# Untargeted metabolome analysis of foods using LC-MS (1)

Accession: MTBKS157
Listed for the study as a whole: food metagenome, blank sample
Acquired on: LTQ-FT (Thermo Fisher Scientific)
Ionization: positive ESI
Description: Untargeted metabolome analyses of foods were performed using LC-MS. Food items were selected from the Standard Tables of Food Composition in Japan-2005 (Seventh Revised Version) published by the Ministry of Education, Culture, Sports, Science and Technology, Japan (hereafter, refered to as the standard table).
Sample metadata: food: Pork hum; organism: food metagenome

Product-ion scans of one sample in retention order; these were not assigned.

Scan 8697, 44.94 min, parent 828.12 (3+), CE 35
397.22 (3), 496.38 (6), 663.10 (3), 994.32 (100), 1043.89 (20), 1093.39 (8), 1879.85 (2), 1980.07 (6), 1982.16 (2), 1984.58 (4), 1991.45 (2)

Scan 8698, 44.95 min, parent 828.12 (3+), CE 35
397.19 (4), 478.30 (4), 496.35 (8), 663.79 (4), 945.85 (2), 946.82 (2), 994.43 (100), 995.25 (43), 996.13 (4), 1043.87 (19), 1044.78 (12), 1093.47 (9), 1094.37 (4), 1142.80 (3), 1143.79 (3), 1928.17 (3), 1996.94 (4)

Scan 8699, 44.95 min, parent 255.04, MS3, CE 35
133.14 (2), 136.97 (58), 145.02 (14), 156.97 (3), 165.12 (5), 181.10 (4), 183.17 (7), 184.82 (7), 199.12 (100), 209.03 (6), 211.09 (8), 212.98 (2), 227.08 (74), 237.12 (31), 255.16 (9)

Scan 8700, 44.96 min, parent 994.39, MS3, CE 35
478.37 (9), 577.44 (7), 583.39 (39), 746.68 (31), 747.71 (13), 755.42 (9), 757.99 (9), 793.34 (11), 809.55 (14), 819.91 (34), 866.64 (10), 875.02 (53), 875.71 (53), 884.15 (22), 897.42 (13), 908.54 (9), 909.62 (13), 911.07 (17), 919.75 (100), 920.60 (8), 928.48 (9), 948.56 (8)

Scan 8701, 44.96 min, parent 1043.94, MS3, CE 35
413.67 (9), 455.39 (10), 478.07 (11), 486.46 (9), 554.47 (18), 583.56 (12), 682.36 (24), 683.60 (10), 707.91 (9), 792.65 (13), 805.38 (10), 869.01 (9), 869.66 (11), 920.02 (11), 925.14 (25), 933.81 (25), 945.62 (53), 948.43 (18), 949.95 (11), 969.57 (100), 994.18 (43), 994.80 (20)

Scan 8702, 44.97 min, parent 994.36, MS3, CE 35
455.37 (5), 583.40 (13), 741.64 (8), 746.47 (11), 747.34 (5), 755.50 (18), 792.74 (7), 799.54 (5), 810.06 (15), 819.66 (24), 820.37 (8), 854.90 (8), 875.27 (70), 884.36 (30), 897.18 (8), 906.21 (6), 910.95 (26), 919.73 (100), 945.59 (14), 948.35 (9), 976.24 (9), 985.06 (8)

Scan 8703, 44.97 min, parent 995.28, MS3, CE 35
472.42 (8), 583.43 (16), 584.37 (10), 746.32 (7), 747.03 (15), 756.00 (39), 810.07 (10), 819.94 (38), 855.31 (7), 875.66 (81), 884.80 (44), 896.92 (7), 897.74 (16), 908.48 (10), 909.86 (7), 911.07 (15), 912.05 (11), 920.25 (100), 921.25 (10), 929.06 (19), 985.55 (8), 986.18 (8)

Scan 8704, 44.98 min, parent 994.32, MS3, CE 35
425.10 (5), 453.20 (11), 455.36 (10), 478.50 (7), 583.38 (21), 598.86 (5), 705.93 (8), 746.63 (15), 755.53 (11), 792.66 (5), 809.67 (6), 819.67 (22), 820.37 (9), 866.44 (5), 875.12 (36), 875.76 (16), 884.09 (52), 897.06 (7), 910.77 (18), 919.71 (100), 928.83 (15), 976.50 (6)

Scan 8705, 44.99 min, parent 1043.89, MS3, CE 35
468.35 (8), 554.50 (26), 583.07 (11), 682.56 (13), 706.75 (8), 747.63 (7), 792.70 (9), 846.71 (9), 869.11 (20), 869.80 (11), 871.65 (18), 908.54 (9), 924.83 (67), 933.63 (20), 946.07 (47), 960.80 (21), 969.20 (30), 969.81 (11), 985.09 (18), 985.73 (16), 994.18 (100), 994.80 (28)

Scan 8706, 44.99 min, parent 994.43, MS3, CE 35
538.19 (8), 583.40 (23), 741.34 (12), 746.64 (39), 755.72 (43), 809.45 (14), 810.48 (8), 811.38 (10), 819.57 (44), 820.25 (21), 875.21 (57), 876.06 (25), 884.32 (55), 885.15 (23), 897.41 (14), 908.59 (17), 909.61 (14), 910.99 (20), 919.86 (100), 920.69 (9), 975.94 (11), 976.67 (15)

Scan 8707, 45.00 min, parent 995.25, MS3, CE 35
453.20 (7), 455.28 (7), 473.35 (7), 583.27 (9), 584.51 (13), 697.47 (11), 747.13 (14), 756.04 (21), 819.87 (35), 820.83 (16), 875.34 (32), 876.06 (18), 876.78 (10), 884.41 (9), 885.82 (9), 910.83 (11), 911.66 (13), 920.25 (100), 921.05 (12), 929.61 (7), 946.79 (8), 976.59 (9)

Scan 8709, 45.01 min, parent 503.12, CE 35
255.06 (100)

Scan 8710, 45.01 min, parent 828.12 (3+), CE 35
397.26 (5), 478.25 (3), 496.38 (10), 497.41 (3), 663.25 (5), 994.10 (71), 994.74 (100), 1043.75 (29), 1044.71 (11), 1093.36 (13), 1094.08 (6), 1143.02 (5), 1833.69 (6), 1838.56 (3), 1872.49 (3), 1933.03 (3), 1949.75 (11), 1984.58 (3), 1989.18 (6), 1989.89 (4), 1993.81 (4), 1997.77 (11)

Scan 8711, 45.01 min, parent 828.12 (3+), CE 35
397.26 (3), 478.37 (3), 496.28 (6), 663.26 (2), 994.29 (100), 1043.87 (23), 1093.09 (6), 1093.72 (3), 1142.70 (5), 1878.75 (2), 1978.73 (4), 1983.86 (2)

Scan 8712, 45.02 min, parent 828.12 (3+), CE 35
397.30 (3), 478.33 (4), 496.29 (8), 663.31 (5), 994.41 (100), 995.27 (37), 1043.85 (22), 1044.79 (7), 1093.36 (8), 1094.18 (3), 1143.21 (3), 1875.74 (3), 1912.36 (5), 1913.98 (3), 1938.81 (2), 1942.78 (4), 1990.12 (5), 1995.22 (3), 1997.03 (17), 1999.62 (3)

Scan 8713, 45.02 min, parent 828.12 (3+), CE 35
397.29 (3), 478.48 (3), 496.34 (10), 663.23 (5), 945.81 (3), 994.39 (100), 995.32 (38), 1043.86 (20), 1044.81 (9), 1078.36 (2), 1093.34 (7), 1093.98 (3), 1094.64 (3), 1142.96 (4), 1892.41 (2), 1912.01 (3), 1970.22 (5), 1986.55 (5), 1996.79 (4)

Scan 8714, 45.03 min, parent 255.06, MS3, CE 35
136.99 (46), 144.95 (7), 148.87 (3), 157.07 (5), 165.03 (2), 171.05 (3), 181.10 (3), 185.09 (8), 199.06 (100), 210.99 (4), 227.07 (60), 237.10 (19), 255.09 (8)

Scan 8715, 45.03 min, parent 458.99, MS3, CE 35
255.13 (100), 334.59 (2)

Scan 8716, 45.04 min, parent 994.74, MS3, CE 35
425.00 (9), 478.32 (11), 577.32 (7), 583.41 (28), 746.59 (28), 755.49 (20), 756.17 (10), 819.92 (76), 828.47 (11), 875.36 (84), 876.08 (9), 884.08 (47), 884.76 (9), 905.91 (8), 908.76 (7), 909.68 (9), 910.85 (24), 911.61 (10), 919.62 (100), 920.41 (58), 976.63 (13), 985.07 (17)

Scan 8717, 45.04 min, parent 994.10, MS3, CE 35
478.43 (24), 486.35 (6), 583.40 (43), 737.87 (6), 746.64 (19), 755.52 (26), 792.75 (11), 819.71 (28), 828.62 (8), 855.24 (11), 859.39 (7), 874.95 (70), 875.58 (54), 884.44 (79), 886.56 (8), 908.59 (24), 910.95 (49), 919.61 (100), 920.28 (29), 929.04 (22), 945.71 (19), 948.45 (8)

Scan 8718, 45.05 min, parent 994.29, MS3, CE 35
478.22 (11), 548.90 (8), 583.42 (9), 741.75 (9), 746.76 (25), 755.68 (44), 774.96 (9), 792.34 (19), 809.64 (8), 819.60 (40), 820.26 (8), 875.30 (72), 884.07 (38), 884.77 (15), 910.69 (15), 919.56 (100), 920.20 (28), 927.45 (8), 928.65 (8), 945.72 (23), 976.00 (14), 977.36 (8)

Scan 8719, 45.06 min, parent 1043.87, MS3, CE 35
342.34 (5), 497.74 (8), 583.70 (4), 666.38 (9), 682.48 (22), 706.83 (4), 805.11 (17), 811.50 (7), 869.33 (14), 871.33 (6), 884.80 (27), 909.54 (19), 919.61 (15), 925.07 (6), 933.84 (23), 934.61 (5), 936.87 (16), 962.29 (12), 969.47 (100), 994.02 (44), 994.76 (16), 1008.53 (6)

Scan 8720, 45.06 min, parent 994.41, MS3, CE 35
478.44 (8), 583.44 (16), 643.46 (6), 746.88 (8), 755.51 (8), 756.29 (15), 809.48 (9), 819.55 (11), 820.33 (8), 866.12 (6), 871.45 (8), 875.05 (31), 875.81 (36), 884.41 (45), 896.96 (11), 908.56 (8), 909.56 (8), 910.73 (16), 919.87 (100), 928.17 (9), 945.48 (13), 976.62 (8)

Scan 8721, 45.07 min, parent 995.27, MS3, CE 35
583.52 (27), 697.76 (14), 746.25 (18), 746.98 (28), 756.14 (59), 799.68 (19), 819.79 (38), 855.61 (15), 867.17 (26), 874.88 (15), 875.83 (96), 876.61 (20), 884.57 (48), 908.70 (16), 909.64 (15), 911.18 (14), 911.82 (23), 920.02 (92), 920.76 (100), 929.20 (24), 948.53 (31), 950.56 (15)

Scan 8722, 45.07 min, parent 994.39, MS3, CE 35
425.34 (5), 478.33 (8), 583.58 (11), 746.90 (12), 755.38 (7), 756.00 (19), 810.54 (7), 819.44 (10), 820.08 (11), 875.25 (55), 876.27 (10), 884.02 (17), 884.73 (17), 910.70 (15), 911.46 (7), 919.90 (100), 920.72 (7), 929.27 (6), 936.55 (6), 945.83 (15), 976.29 (9), 985.96 (7)

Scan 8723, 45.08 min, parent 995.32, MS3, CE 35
453.11 (11), 478.46 (14), 479.62 (10), 584.30 (30), 643.53 (12), 747.32 (10), 755.82 (26), 756.77 (13), 778.86 (8), 819.91 (18), 829.35 (14), 875.64 (69), 876.46 (21), 884.83 (88), 897.56 (33), 908.54 (10), 911.47 (24), 920.09 (100), 920.88 (53), 929.60 (15), 985.83 (11), 986.55 (10)

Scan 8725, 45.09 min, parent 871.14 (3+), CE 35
508.21 (5), 607.36 (9), 625.43 (6), 794.64 (30), 850.76 (3), 892.20 (2), 982.24 (2), 994.33 (100), 1043.84 (27), 1093.39 (9), 1191.32 (2), 1889.12 (3), 1905.26 (2), 1959.45 (3), 1973.92 (17), 1979.04 (4), 1980.02 (4), 1982.19 (29), 1985.13 (12), 1988.07 (4), 1989.69 (3), 1995.59 (3)

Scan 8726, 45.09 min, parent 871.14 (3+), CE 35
409.16 (3), 508.28 (6), 526.33 (2), 607.29 (10), 625.38 (6), 794.81 (41), 834.17 (2), 994.34 (100), 995.17 (17), 1043.91 (27), 1044.68 (6), 1093.42 (8), 1094.11 (3), 1975.06 (7), 1991.56 (6), 1998.05 (3), 1999.69 (3)

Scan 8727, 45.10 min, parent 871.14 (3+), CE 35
508.23 (6), 607.37 (11), 625.49 (5), 794.54 (30), 804.18 (5), 818.78 (6), 850.71 (11), 896.06 (6), 981.90 (6), 994.17 (100), 1043.58 (21), 1093.16 (7), 1908.67 (25), 1920.96 (5), 1933.35 (8), 1956.81 (12), 1971.04 (7), 1977.07 (8), 1986.30 (6), 1987.35 (6), 1990.39 (10), 1991.18 (10)

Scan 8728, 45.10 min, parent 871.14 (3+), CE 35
508.21 (7), 526.24 (3), 607.34 (12), 608.43 (3), 625.38 (6), 794.68 (30), 795.29 (18), 859.61 (4), 994.40 (100), 995.27 (29), 1043.95 (24), 1044.75 (11), 1093.44 (10), 1094.15 (3), 1892.34 (4), 1906.49 (11), 1946.80 (4), 1947.50 (4), 1958.52 (2), 1961.55 (5), 1992.73 (7), 1993.80 (7)

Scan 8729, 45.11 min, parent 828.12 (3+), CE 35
397.32 (3), 478.35 (3), 496.34 (8), 663.57 (3), 696.33 (3), 994.37 (100), 995.16 (17), 1043.83 (21), 1044.72 (3), 1093.27 (12), 1094.23 (3), 1142.89 (3), 1893.06 (3), 1928.10 (4), 1949.17 (10), 1960.55 (2), 1966.92 (3), 1974.74 (5), 1981.25 (5), 1994.01 (4), 1996.98 (6), 1999.69 (7)

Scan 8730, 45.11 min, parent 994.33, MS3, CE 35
583.44 (16), 643.44 (6), 742.32 (4), 746.72 (21), 755.64 (16), 792.50 (15), 809.55 (9), 819.63 (20), 870.12 (5), 871.69 (5), 875.29 (59), 884.25 (26), 885.04 (5), 908.40 (12), 909.51 (7), 910.68 (21), 919.59 (100), 920.27 (32), 945.81 (28), 948.47 (5), 949.65 (4), 976.44 (11)

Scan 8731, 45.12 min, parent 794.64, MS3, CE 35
296.43 (43), 367.32 (74), 395.38 (83), 396.40 (16), 428.26 (9), 455.62 (7), 643.48 (32), 663.20 (100), 664.29 (17), 702.52 (12), 737.59 (4), 746.40 (19), 748.18 (12), 765.86 (22)

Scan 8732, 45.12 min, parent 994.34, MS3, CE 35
453.05 (8), 577.38 (14), 583.44 (25), 584.52 (8), 746.67 (22), 755.50 (23), 756.25 (9), 819.72 (66), 875.32 (61), 876.23 (8), 884.04 (32), 884.79 (29), 897.37 (12), 908.71 (17), 909.71 (11), 910.69 (28), 919.59 (100), 920.23 (80), 928.52 (12), 945.93 (40), 948.56 (10), 985.26 (12)

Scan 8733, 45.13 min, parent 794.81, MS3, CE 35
253.16 (3), 296.19 (100), 367.32 (46), 395.31 (77), 396.22 (19), 450.53 (3), 492.41 (4), 514.53 (4), 625.74 (7), 663.15 (82), 663.86 (9), 729.15 (21), 737.70 (2), 746.48 (4), 781.93 (5)

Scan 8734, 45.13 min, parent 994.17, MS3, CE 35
455.38 (6), 478.25 (9), 572.50 (7), 577.44 (5), 583.51 (22), 643.46 (8), 746.38 (5), 755.31 (19), 792.71 (8), 809.76 (5), 819.63 (14), 871.01 (8), 875.05 (61), 875.73 (8), 884.14 (30), 897.12 (6), 908.52 (10), 910.64 (24), 919.59 (100), 928.62 (12), 945.57 (7), 976.14 (15)

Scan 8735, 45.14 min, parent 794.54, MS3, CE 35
278.04 (11), 333.69 (2), 350.59 (2), 367.56 (31), 377.01 (6), 395.16 (99), 406.58 (9), 492.38 (35), 508.31 (4), 583.48 (10), 653.73 (15), 663.13 (100), 666.06 (10), 680.69 (12), 705.47 (6), 746.40 (5), 767.11 (14), 781.69 (15)

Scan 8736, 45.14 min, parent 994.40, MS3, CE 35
478.44 (8), 583.32 (15), 741.75 (8), 746.64 (12), 747.26 (12), 755.56 (8), 756.30 (8), 792.35 (7), 793.60 (9), 811.54 (8), 819.83 (37), 875.37 (62), 876.18 (8), 884.24 (32), 908.51 (9), 909.56 (9), 911.05 (12), 919.91 (100), 920.87 (9), 945.49 (12), 948.57 (8), 976.37 (8)

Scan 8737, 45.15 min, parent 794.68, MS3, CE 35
221.82 (6), 253.33 (18), 296.21 (44), 297.23 (24), 325.02 (8), 326.04 (5), 337.80 (11), 367.18 (31), 368.32 (17), 395.24 (100), 396.14 (23), 492.58 (21), 494.01 (2), 556.76 (6), 629.07 (22), 663.63 (59), 695.97 (6), 703.07 (17), 737.64 (9), 741.44 (9), 744.97 (22), 782.03 (4)

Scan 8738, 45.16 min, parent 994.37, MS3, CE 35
472.20 (9), 507.83 (6), 583.48 (19), 584.46 (7), 705.77 (12), 746.45 (13), 747.09 (6), 755.60 (11), 793.69 (6), 819.51 (19), 820.14 (15), 834.21 (9), 875.08 (26), 875.73 (24), 880.23 (5), 884.13 (23), 908.51 (8), 911.06 (9), 919.63 (100), 920.45 (8), 928.73 (10), 948.91 (7)

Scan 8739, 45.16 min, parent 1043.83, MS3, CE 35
392.97 (19), 455.63 (26), 531.61 (18), 583.59 (34), 584.27 (36), 654.44 (23), 682.33 (97), 757.74 (17), 792.38 (35), 809.39 (23), 819.70 (86), 871.16 (97), 930.81 (69), 946.37 (17), 949.58 (11), 969.38 (100), 970.47 (11), 993.83 (41), 1007.65 (15), 1008.82 (26), 1019.49 (33), 1025.87 (39)

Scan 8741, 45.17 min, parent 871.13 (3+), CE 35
508.33 (6), 607.36 (10), 625.47 (4), 794.67 (35), 859.25 (2), 994.31 (100), 1043.53 (16), 1044.14 (9), 1093.38 (11), 1931.08 (6), 1933.32 (3), 1934.44 (2), 1961.25 (6), 1980.03 (3), 1993.24 (2)

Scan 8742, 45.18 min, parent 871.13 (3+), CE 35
508.21 (6), 526.31 (2), 607.38 (10), 625.37 (7), 794.82 (36), 795.83 (2), 994.37 (100), 995.15 (18), 1043.53 (11), 1044.27 (23), 1093.36 (9), 1094.32 (2), 1959.28 (8), 1971.89 (16), 1994.29 (3), 1995.01 (5), 1997.57 (3)

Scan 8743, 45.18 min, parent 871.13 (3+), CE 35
508.25 (5), 607.41 (10), 625.38 (8), 794.53 (32), 795.84 (2), 859.24 (2), 994.16 (100), 1043.60 (25), 1093.06 (8), 1191.11 (2), 1961.95 (4), 1966.70 (6), 1988.18 (16)

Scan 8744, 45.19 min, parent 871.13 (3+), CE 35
409.16 (3), 508.26 (7), 526.35 (3), 607.28 (11), 608.40 (4), 625.43 (7), 626.44 (2), 794.35 (4), 794.97 (40), 859.65 (3), 994.42 (100), 995.29 (32), 1043.88 (26), 1044.77 (8), 1093.37 (11), 1094.24 (4), 1937.18 (2), 1966.07 (12), 1975.19 (2), 1999.41 (3)

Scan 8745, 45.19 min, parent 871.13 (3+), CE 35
409.19 (3), 508.28 (7), 509.24 (3), 607.35 (14), 608.32 (7), 625.40 (8), 626.42 (4), 795.12 (54), 796.13 (3), 859.79 (6), 994.49 (100), 995.24 (72), 1044.03 (23), 1044.76 (22), 1093.46 (7), 1094.09 (5), 1094.74 (3), 1932.20 (3), 1957.36 (9), 1978.25 (9), 1987.73 (4), 1995.77 (8)

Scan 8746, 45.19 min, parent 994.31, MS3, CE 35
455.41 (6), 577.51 (6), 583.48 (14), 705.37 (6), 746.43 (12), 755.62 (7), 756.23 (6), 792.62 (8), 809.45 (12), 810.77 (6), 819.76 (28), 871.28 (8), 875.22 (67), 884.02 (23), 884.67 (12), 897.06 (5), 908.52 (9), 909.78 (8), 910.81 (14), 919.79 (100), 948.62 (6), 976.22 (10)

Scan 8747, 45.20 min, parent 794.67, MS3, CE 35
251.07 (14), 296.27 (100), 367.37 (55), 394.52 (3), 395.33 (92), 396.27 (19), 478.65 (19), 484.19 (5), 492.41 (48), 509.37 (14), 583.51 (11), 628.47 (44), 629.34 (6), 650.11 (13), 651.85 (14), 663.49 (7), 705.72 (17), 717.55 (10), 721.20 (22), 744.77 (46), 766.96 (28)

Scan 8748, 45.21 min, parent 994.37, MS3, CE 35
455.20 (6), 478.35 (10), 566.35 (8), 583.45 (16), 698.31 (6), 755.50 (7), 756.16 (7), 792.61 (6), 819.51 (15), 820.22 (11), 874.97 (24), 875.59 (50), 884.05 (11), 884.75 (15), 897.57 (6), 908.70 (11), 909.64 (6), 910.96 (12), 919.88 (100), 920.83 (6), 945.87 (11), 948.53 (9)

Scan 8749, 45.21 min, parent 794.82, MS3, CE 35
232.84 (9), 296.17 (33), 311.36 (4), 367.15 (19), 395.21 (79), 396.34 (10), 423.50 (3), 478.37 (12), 492.50 (9), 577.38 (6), 583.83 (8), 663.24 (100), 721.68 (7), 742.59 (4), 747.15 (10)

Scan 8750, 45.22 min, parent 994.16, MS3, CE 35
478.45 (9), 583.35 (35), 625.15 (6), 643.47 (6), 705.58 (5), 746.66 (16), 755.55 (27), 792.51 (15), 799.58 (9), 819.57 (28), 828.46 (6), 875.11 (67), 875.90 (6), 880.60 (6), 884.05 (30), 905.79 (8), 908.55 (23), 910.74 (7), 919.64 (100), 928.46 (5), 945.62 (7), 985.01 (8)

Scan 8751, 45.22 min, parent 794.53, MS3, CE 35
296.10 (24), 325.75 (2), 366.74 (4), 367.39 (100), 395.29 (80), 479.04 (9), 556.60 (6), 630.57 (26), 663.11 (34), 691.51 (19), 694.25 (7), 738.97 (12), 746.04 (6), 750.79 (35)

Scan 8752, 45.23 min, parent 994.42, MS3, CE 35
478.28 (8), 583.32 (17), 584.32 (8), 747.14 (9), 755.83 (19), 763.58 (8), 792.62 (12), 809.58 (9), 819.81 (31), 875.27 (80), 876.21 (9), 884.44 (37), 897.56 (7), 908.66 (19), 909.50 (7), 910.69 (14), 919.81 (100), 920.65 (19), 928.94 (17), 945.78 (8), 948.63 (6), 985.51 (6)

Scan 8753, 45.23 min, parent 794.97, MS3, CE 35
296.20 (60), 297.19 (5), 367.23 (28), 368.27 (5), 395.27 (100), 396.32 (6), 455.44 (8), 478.42 (6), 520.52 (9), 628.70 (5), 652.58 (3), 663.43 (78), 681.68 (11), 684.39 (8), 696.85 (18), 745.28 (16), 746.09 (10), 755.38 (5), 756.63 (10)

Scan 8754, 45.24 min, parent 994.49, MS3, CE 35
583.45 (19), 584.41 (7), 705.56 (6), 746.85 (9), 755.61 (8), 756.47 (6), 792.61 (7), 809.67 (5), 819.90 (27), 859.74 (6), 875.46 (60), 876.14 (27), 884.35 (21), 885.11 (12), 897.39 (7), 908.54 (5), 911.08 (24), 911.81 (8), 920.02 (100), 920.74 (8), 945.98 (8), 976.90 (11)

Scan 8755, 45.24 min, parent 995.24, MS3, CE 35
478.40 (9), 583.34 (17), 584.39 (12), 742.30 (7), 746.84 (10), 755.74 (30), 756.47 (10), 810.75 (8), 819.91 (25), 870.83 (7), 875.71 (90), 884.42 (40), 885.24 (14), 910.92 (14), 911.70 (10), 920.06 (100), 920.74 (58), 928.94 (9), 946.17 (16), 947.40 (12), 949.71 (7), 985.61 (13)

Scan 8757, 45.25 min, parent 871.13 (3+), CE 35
508.22 (6), 607.34 (8), 625.38 (5), 794.68 (32), 795.46 (2), 994.32 (100), 995.33 (2), 1043.77 (27), 1093.36 (10), 1970.34 (4), 1985.39 (5)

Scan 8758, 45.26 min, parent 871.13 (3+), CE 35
508.22 (7), 526.25 (2), 607.31 (11), 608.42 (2), 625.40 (6), 794.82 (40), 859.50 (3), 994.39 (100), 995.19 (13), 1043.47 (9), 1044.09 (18), 1044.75 (3), 1093.37 (11), 1191.69 (2), 1993.13 (11), 1995.05 (9)

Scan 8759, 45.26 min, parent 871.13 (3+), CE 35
409.26 (2), 508.26 (7), 607.30 (10), 625.50 (6), 794.52 (33), 994.14 (100), 1043.58 (25), 1044.27 (2), 1093.08 (10), 1964.08 (3), 1981.45 (3), 1982.59 (5), 1983.26 (4), 1990.59 (7)

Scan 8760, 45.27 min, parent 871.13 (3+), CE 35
409.04 (3), 508.20 (7), 526.40 (2), 607.38 (11), 608.37 (3), 625.41 (6), 794.69 (30), 795.32 (20), 859.47 (3), 994.37 (100), 995.25 (31), 1043.85 (25), 1044.64 (10), 1093.20 (8), 1093.83 (7), 1896.35 (7), 1918.95 (3), 1945.64 (3), 1954.40 (8), 1987.94 (3), 1992.41 (3), 1994.52 (3)

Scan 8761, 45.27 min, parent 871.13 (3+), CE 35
409.16 (2), 508.24 (7), 509.35 (3), 526.31 (3), 607.36 (11), 608.33 (5), 625.45 (7), 626.44 (4), 794.52 (3), 795.13 (50), 859.86 (3), 994.53 (100), 995.30 (55), 1044.03 (27), 1044.81 (17), 1093.54 (9), 1094.28 (7), 1192.41 (3), 1927.78 (2), 1976.32 (4), 1998.87 (5)

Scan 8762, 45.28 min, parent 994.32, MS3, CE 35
478.52 (7), 583.31 (17), 746.79 (19), 755.47 (11), 756.13 (11), 792.47 (7), 809.51 (8), 819.78 (17), 828.58 (5), 875.07 (44), 875.72 (13), 884.43 (38), 896.86 (10), 897.51 (9), 908.41 (9), 910.58 (9), 911.21 (9), 919.62 (100), 920.22 (35), 928.67 (9), 976.81 (9), 985.24 (11)

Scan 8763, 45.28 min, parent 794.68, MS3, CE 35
296.12 (30), 325.90 (2), 353.16 (12), 367.23 (10), 368.67 (2), 395.25 (100), 396.41 (3), 464.53 (6), 492.47 (9), 555.12 (3), 590.06 (2), 663.33 (47), 728.64 (15), 762.55 (24), 765.89 (14), 767.54 (12)
